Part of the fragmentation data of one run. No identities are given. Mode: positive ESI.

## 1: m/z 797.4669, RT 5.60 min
ProductMz: 109.0941,141.0151,159.0242,163.0574,163.1456,189.1609,203.1746,217.1952,405.3510,423.3582,424.3643,441.3680,442.3766,599.3928
height: 12.1,43.8,16.3,42.5,11.1,11.8,10.8,13.3,35.5,100.0,50.1,77.1,29.2,12.8

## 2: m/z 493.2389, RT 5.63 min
ProductMz: 119.0830,133.0938,143.0831,149.0589,163.1130,225.0887,285.1165,413.2386,431.2487,449.2495,450.2618,467.2669,491.2949,493.2383
height: 4.6,3.5,3.4,5.2,3.8,4.2,4.5,9.0,14.4,8.6,3.4,12.3,4.1,100.0

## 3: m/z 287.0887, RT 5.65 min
ProductMz: 118.0369,133.0600,153.0154,154.0174,161.0560
height: 10.8,29.0,100.0,7.3,14.4

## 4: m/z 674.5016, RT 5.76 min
ProductMz: 105.0318,125.0927,149.0545,163.0721,164.0712,177.1094,185.0992,253.1500,313.1797,331.1835,337.1016,359.1409,365.1328,415.1041
height: 9.7,6.4,23.2,62.6,7.8,8.9,7.4,10.8,6.7,13.6,44.1,9.3,100.0,7.3

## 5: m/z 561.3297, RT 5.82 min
ProductMz: 97.0938,125.0918,145.0983,157.0818,171.0986,189.1079,213.1061,227.1283,245.1371,337.1027,363.2051,373.2166,559.3218,561.3370
height: 20.1,45.9,26.0,26.2,38.3,41.1,31.1,100.0,24.1,34.8,20.4,30.7,34.0,86.4

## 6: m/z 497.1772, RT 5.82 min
ProductMz: 95.0066,119.0827,132.0816,143.0784,163.1066,179.1703,227.0549,261.1087,277.0736,282.9862,345.2023,355.2189,381.0874,497.1729
height: 9.4,8.4,7.5,7.5,9.9,6.6,6.9,15.4,8.4,6.8,9.1,7.7,9.2,100.0

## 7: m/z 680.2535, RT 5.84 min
ProductMz: 337.1018,338.1073,365.1344,366.1378
height: 50.9,9.8,100.0,22.6

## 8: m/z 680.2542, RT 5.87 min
ProductMz: 337.1024,338.1055,339.2506,365.1339,366.1379
height: 48.7,9.7,6.2,100.0,24.2

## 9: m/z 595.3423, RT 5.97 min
ProductMz: 163.0727,175.1069,189.1065,225.1029,245.1313,246.1376,279.1530,337.1024,338.1087,365.1381,496.2884,592.4017,593.3111,595.3432
height: 22.5,10.8,12.8,10.5,17.1,11.1,10.9,41.0,13.1,16.1,11.0,15.9,12.9,100.0

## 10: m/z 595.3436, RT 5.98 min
ProductMz: 149.0947,163.0742,166.0861,227.1257,251.1278,277.1781,279.1509,281.1265,283.1507,337.1008,338.1095,351.2090,593.3351,595.3419
height: 15.5,14.3,18.1,16.4,16.7,14.3,20.5,14.0,16.3,46.1,16.1,16.8,17.5,100.0

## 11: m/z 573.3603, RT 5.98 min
ProductMz: 149.0577,175.1454,189.1131,227.1281,233.0751,245.1348,259.0901,261.1038,293.2090,337.1013,338.1034,365.1346,366.1357,399.2357
height: 5.7,6.0,5.3,13.3,9.3,8.2,5.8,37.2,7.1,100.0,11.4,61.4,10.0,5.5

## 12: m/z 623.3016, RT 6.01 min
ProductMz: 81.0631,269.1866,307.0919,307.1552,307.1870,307.2211,337.1011,338.1098,435.1969,437.2077,441.3289,621.3588,621.3881,623.3039
height: 14.4,16.9,17.0,15.2,37.9,25.1,100.0,33.0,33.3,17.1,19.7,17.5,23.8,77.4

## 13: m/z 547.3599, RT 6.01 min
ProductMz: 233.0731,337.1024,338.1030,545.3375,547.3647
height: 17.1,100.0,23.9,7.7,27.4

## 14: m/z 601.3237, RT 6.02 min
ProductMz: 101.0545,125.0875,227.1258,228.1263,261.1050,337.1088,365.1347,366.1334,397.2253,411.1973,413.2090,597.3247,598.3289,599.3241
height: 20.3,9.8,20.2,13.2,28.4,16.0,100.0,21.2,14.5,12.4,18.9,9.7,21.4,24.5

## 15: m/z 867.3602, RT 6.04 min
ProductMz: 232.1399,293.2059,310.6883,389.1915,467.5713,473.2514,618.3151,640.3555,689.4444,700.4079,747.3135,807.3442,811.3455,867.3549
height: 8.9,9.7,7.3,7.7,8.3,7.5,8.3,6.9,7.1,9.7,13.9,21.7,8.6,100.0

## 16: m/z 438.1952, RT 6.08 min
ProductMz: 93.0640,109.0995,133.0576,137.0915,161.1280,174.1287,201.1568,204.1364,285.0648,331.2415,343.1780,365.3223,383.3261,438.1955
height: 30.5,44.6,25.1,59.4,25.5,36.0,22.7,23.0,26.1,25.5,25.5,27.4,72.0,100.0

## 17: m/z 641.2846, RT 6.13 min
ProductMz: 123.1097,125.0910,199.0928,227.1233,263.0774,283.0821,325.1993,331.1858,337.1051,397.1555,453.1751,471.1894,581.2583,641.2789
height: 17.1,32.9,17.2,52.5,28.7,20.2,24.0,20.0,15.6,13.5,93.2,32.3,37.3,100.0

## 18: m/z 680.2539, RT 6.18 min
ProductMz: 337.1018,337.2320,338.1046,357.2756,358.2787,365.1334,366.1369,367.1372,415.2806,433.2865
height: 52.7,5.7,6.5,6.6,6.4,100.0,30.2,4.0,8.0,4.7

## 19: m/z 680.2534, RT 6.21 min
ProductMz: 337.1027,338.1061,365.1329,366.1382,415.2788
height: 50.5,11.3,100.0,21.4,8.8

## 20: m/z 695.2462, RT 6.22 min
ProductMz: 337.1015,381.1288,382.1293
height: 21.1,100.0,16.2

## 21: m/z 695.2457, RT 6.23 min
ProductMz: 335.2101,337.1028,338.1062,381.1280,382.1314
height: 4.2,21.8,4.6,100.0,26.6

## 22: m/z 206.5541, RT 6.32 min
ProductMz: 77.0316,95.0820,100.9867,105.0296,138.9904,147.9849,150.0626,160.9886,178.9961,184.0028,197.0090,199.0411,201.0092,202.0113
height: 7.8,6.7,7.9,100.0,7.9,6.4,11.1,14.2,30.9,13.8,62.3,8.8,8.6,20.7

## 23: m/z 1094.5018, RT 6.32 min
ProductMz: 187.1017,277.1529,337.1007,417.2409,477.2626,537.2802,555.2916,597.3045,598.3042,657.3345,658.3260,777.3711,898.4127,1094.5083
height: 17.3,22.9,34.7,57.7,36.1,31.4,21.0,100.0,26.8,72.4,18.7,22.6,24.7,71.1

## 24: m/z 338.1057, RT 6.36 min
ProductMz: 96.0855,105.0284,105.0676,106.9729,107.0372,121.1021,149.0596,150.0593,151.0605,153.0639,215.0230,239.1770,265.1714,338.1103
height: 19.1,100.0,48.5,23.1,20.6,20.9,26.1,20.4,19.3,25.4,23.4,19.5,21.1,26.8

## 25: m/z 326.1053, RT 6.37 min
ProductMz: 105.0289,106.0322,149.0556,150.0594,199.0409,207.0463,225.0575,303.0683
height: 64.8,5.1,100.0,10.1,11.3,5.0,10.7,7.0

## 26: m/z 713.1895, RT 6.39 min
ProductMz: 149.0563,285.0591,337.1024,371.0756,389.0879,399.0727,399.1822,400.0782,417.0843,418.0873
height: 6.3,4.1,8.4,8.5,7.5,100.0,4.8,23.7,76.2,13.5

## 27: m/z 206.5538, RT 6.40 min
ProductMz: 77.0343,105.0299,106.0355,116.9985,147.9801,150.0627,160.9870,165.9901,178.9990,180.0000,184.0027,197.0084,198.0161,202.0087
height: 21.8,47.5,10.7,11.7,34.9,10.6,56.0,17.9,38.8,13.1,18.7,100.0,11.0,12.7

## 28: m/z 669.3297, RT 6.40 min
ProductMz: 337.1061,338.1130,353.0759,353.1940,354.0796,355.0789,355.2071,355.2760,371.0846,373.2233,374.2256,391.2343,392.2367,669.3267
height: 12.4,5.1,100.0,6.0,21.4,5.7,17.6,6.3,5.2,56.9,14.7,25.9,5.9,16.7

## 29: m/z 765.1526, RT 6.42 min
ProductMz: 149.0543,337.1037,389.0893,451.0395,452.0358,453.0377,469.0443,470.0471,471.0527,669.3132
height: 14.3,17.9,4.3,35.9,7.8,4.6,100.0,22.7,6.7,4.2

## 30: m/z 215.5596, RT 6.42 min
ProductMz: 105.0289,160.9882,161.9915,165.9893,179.0000,179.0909,180.0048,184.0004,192.0553,197.0079,200.9998,202.0112,214.0590
height: 100.0,32.8,4.8,6.0,29.6,4.8,6.0,8.1,4.7,54.3,4.4,19.4,4.5

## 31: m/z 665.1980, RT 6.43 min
ProductMz: 337.1016,338.1050,353.0744
height: 100.0,24.9,15.8

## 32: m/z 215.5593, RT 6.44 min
ProductMz: 99.0937,105.0294,106.0335,127.0671,147.9779,160.9868,161.9915,165.9897,178.9977,181.0265,184.0016,197.0083,199.0420,202.0114
height: 4.6,100.0,6.2,4.7,13.2,39.1,8.5,8.4,42.6,7.0,14.2,64.3,4.7,23.0

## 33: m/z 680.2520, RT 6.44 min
ProductMz: 337.1013,338.1081,365.1339,366.1373
height: 49.9,11.8,100.0,25.4

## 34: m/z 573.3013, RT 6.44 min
ProductMz: 123.1113,149.0550,155.0052,189.1086,239.2361,259.0951,261.0313,261.1064,262.1075,313.2710,314.2748,334.0929,337.1014,338.1066
height: 5.8,10.1,7.0,4.5,4.7,6.9,4.7,55.9,6.8,89.9,24.2,5.0,100.0,27.0

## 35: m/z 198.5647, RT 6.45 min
ProductMz: 77.0247,101.0313,102.0194,105.0294,105.0603,109.0946,120.0250,121.0261,145.0101,146.0128,168.0251,181.0314,182.0322,183.0345
height: 9.9,13.2,14.6,100.0,10.0,11.9,12.4,12.3,10.4,11.7,10.9,41.4,28.7,21.4

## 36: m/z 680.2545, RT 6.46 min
ProductMz: 337.1021,338.1043,365.1334,366.1381
height: 43.2,10.8,100.0,22.6

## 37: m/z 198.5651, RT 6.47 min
ProductMz: 103.0164,105.0291,106.0340,114.0524,123.0486,137.0396,146.9926,173.0160,177.0744,179.0013,181.0321,182.0386,183.0284,187.0785
height: 13.9,100.0,15.4,15.8,12.8,23.7,13.1,20.8,16.5,12.5,62.2,18.8,28.0,12.4

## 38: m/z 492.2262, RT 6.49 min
ProductMz: 105.0273,149.0552,326.1638,326.6658,334.0934,334.1567,335.0987,335.1618,355.2143,371.2063,373.2214,391.2369,475.1030,476.1109
height: 12.9,27.5,11.3,8.4,100.0,13.1,15.9,7.8,6.5,6.6,8.2,7.8,11.8,8.0

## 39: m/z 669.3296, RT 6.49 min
ProductMz: 247.0881,261.0945,337.1013,338.1032,339.2443,353.0751,355.2121,357.2066,371.2089,373.2232,374.2276,389.2141,391.2330,669.3232
height: 6.4,9.3,23.9,12.5,10.6,31.7,25.5,6.1,26.3,100.0,16.7,6.3,41.9,13.1

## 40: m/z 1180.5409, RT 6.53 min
ProductMz: 443.2522,504.2678,623.3202,624.3255,683.3514,701.3519,743.3707,803.3782,804.3901,804.4374,863.3988,923.4197,1103.5060,1180.5350
height: 49.1,39.7,47.2,50.0,67.5,32.3,51.9,38.3,45.6,41.1,40.9,37.2,76.2,100.0

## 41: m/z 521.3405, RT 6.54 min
ProductMz: 99.0434,104.1018,105.0283,149.0554,150.0587,163.0710,184.0703,193.0799,215.0278,261.1042,305.0989,337.2667,338.2735,519.3244
height: 5.2,29.8,20.3,100.0,17.4,22.0,77.4,9.9,5.0,8.0,4.8,5.0,6.3,8.5

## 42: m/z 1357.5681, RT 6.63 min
ProductMz: 284.2857,337.1266,366.1458,395.2780,396.2710,519.3764,551.3783,668.1252,745.4292,856.4063,858.4501,1354.6056,1355.6073,1357.5656
height: 2.9,3.1,3.1,6.2,2.8,2.8,2.9,2.9,2.8,4.8,2.8,7.6,4.1,100.0

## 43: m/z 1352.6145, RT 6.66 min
ProductMz: 331.1901,337.0983,365.1322,735.3851,855.4230,915.4291,916.4402,975.4535,1216.5637,1217.5559,1275.5735,1276.4863,1276.5717,1352.6072
height: 30.4,79.1,30.1,26.5,47.1,58.4,26.2,49.2,26.0,22.3,53.5,23.7,32.2,100.0

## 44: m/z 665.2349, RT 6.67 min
ProductMz: 337.1023,338.1047,351.1169,352.1196
height: 47.6,7.5,100.0,21.4

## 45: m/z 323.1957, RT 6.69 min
ProductMz: 109.0004,136.9962,155.0070
height: 25.5,100.0,12.4

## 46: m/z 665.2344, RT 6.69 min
ProductMz: 337.1023,338.1047,345.1746,351.1182,352.1207
height: 70.6,10.7,5.5,100.0,14.0

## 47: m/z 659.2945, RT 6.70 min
ProductMz: 149.0565,163.0731,289.1142,337.1031,345.1770,346.1804,347.1811,351.1180,365.1339
height: 15.8,7.8,6.3,12.5,100.0,17.5,4.4,13.2,5.3

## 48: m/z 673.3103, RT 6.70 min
ProductMz: 149.0549,163.0725,164.0773,227.1265,289.1163,333.2011,345.1778,346.1817,351.1174,365.1295,409.1229
height: 10.7,19.1,5.1,4.1,6.2,5.0,100.0,14.9,17.8,8.1,5.4

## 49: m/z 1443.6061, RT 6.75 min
ProductMz: 104.1038,283.1551,307.2266,471.2693,504.2642,518.3000,643.6516,822.4000,1062.5770,1366.6133,1420.7072,1439.6414,1440.6931,1443.6047
height: 3.3,2.7,3.2,2.4,2.6,3.7,3.3,2.6,2.8,2.6,2.9,5.8,4.2,100.0

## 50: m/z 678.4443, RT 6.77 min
ProductMz: 133.0819,177.1088,221.1357,291.2308,337.1025,338.1066,365.1334,366.1369
height: 11.1,9.3,5.5,7.1,52.1,9.1,100.0,21.9

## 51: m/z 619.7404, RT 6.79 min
ProductMz: 89.0559,133.0814,144.0725,165.0874,166.0886,175.0930,177.1083,209.1134,221.1359,247.2018,291.2305,337.1023,451.2281,495.2563
height: 23.9,100.0,17.3,17.2,22.5,18.8,84.1,16.3,32.9,48.7,61.0,35.4,19.4,19.8

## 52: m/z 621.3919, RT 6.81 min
ProductMz: 89.0547,133.0815,165.0869,177.1084,199.1181,221.1351,247.2019,283.1721,291.2293,335.2541,337.1023,338.1036,407.2017,451.2289
height: 8.4,35.4,6.5,27.9,6.9,6.3,14.5,6.6,21.3,6.5,100.0,16.9,6.0,8.5

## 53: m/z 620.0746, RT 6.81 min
ProductMz: 89.0557,131.0656,133.0819,165.0872,175.0951,177.1087,209.1136,210.1139,221.1355,247.2016,291.2274,337.1021,338.1082,451.2236
height: 5.9,7.2,37.9,14.0,7.1,47.5,9.0,8.6,13.0,12.2,25.2,100.0,17.5,9.2

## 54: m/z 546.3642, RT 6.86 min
ProductMz: 89.0545,121.0595,131.0652,133.0820,165.0871,175.0925,177.1086,221.1351,247.2020,283.1713,291.2285,407.2008,451.2286,495.2523
height: 23.2,21.0,13.7,100.0,26.9,15.4,73.7,20.4,52.5,14.4,50.8,16.9,20.6,19.6

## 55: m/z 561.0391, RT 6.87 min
ProductMz: 89.0555,121.0594,133.0810,165.0876,177.1086,209.1138,221.1340,247.2031,248.2053,283.1740,291.2281,407.2017,451.2298,495.2513
height: 28.4,30.8,100.0,40.4,93.3,22.4,27.1,60.0,22.8,18.1,78.8,30.6,35.4,15.4

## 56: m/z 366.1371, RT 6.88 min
ProductMz: 95.0803,105.0277,141.0740,145.0545,153.0881,154.0756,165.0771,177.1225,188.1103,201.9998,207.9804,253.1304,343.1876,366.1406
height: 20.7,100.0,10.4,13.3,10.3,13.9,9.6,10.8,10.6,11.6,9.9,13.1,9.5,70.8

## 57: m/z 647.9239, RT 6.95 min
ProductMz: 131.0668,133.0814,147.0774,165.0867,175.0911,177.1082,219.1205,221.1349,247.2005,291.2292,292.2334,335.2538,337.1011,338.1055
height: 9.5,68.2,9.9,14.5,13.3,51.5,9.2,18.6,29.5,50.8,11.0,10.2,100.0,9.3

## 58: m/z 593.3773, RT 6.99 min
ProductMz: 89.0540,121.0599,133.0820,165.0875,175.0923,177.1088,209.1127,210.1126,221.1350,247.2020,291.2285,292.2319,451.2274,495.2555
height: 22.3,29.2,100.0,32.8,17.3,80.4,18.6,21.6,30.5,63.6,88.1,20.0,29.6,21.7

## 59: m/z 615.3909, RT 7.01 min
ProductMz: 89.0554,133.0820,165.0866,166.0888,175.0916,177.1093,188.0992,221.1347,247.2037,291.2279,292.2301,407.2041,451.2291,615.3902
height: 25.6,93.1,30.6,29.1,23.0,88.2,25.0,43.8,68.5,100.0,30.9,27.9,24.3,21.9

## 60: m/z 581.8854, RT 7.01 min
ProductMz: 89.0552,121.0605,133.0817,165.0875,177.1078,209.1151,221.1343,247.2005,255.1564,283.1723,291.2288,292.2285,365.1331,451.2306
height: 15.9,21.8,100.0,22.2,45.9,12.6,17.3,18.8,9.7,14.3,43.1,9.8,10.0,12.9

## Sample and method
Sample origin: Homo sapiens
Acquired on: maXis
Study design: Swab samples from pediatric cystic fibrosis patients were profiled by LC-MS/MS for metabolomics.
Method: maXis LC-MS/MS
Clinical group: pediatric cystic fibrosis
Data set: Pediatric CF samples
MassIVE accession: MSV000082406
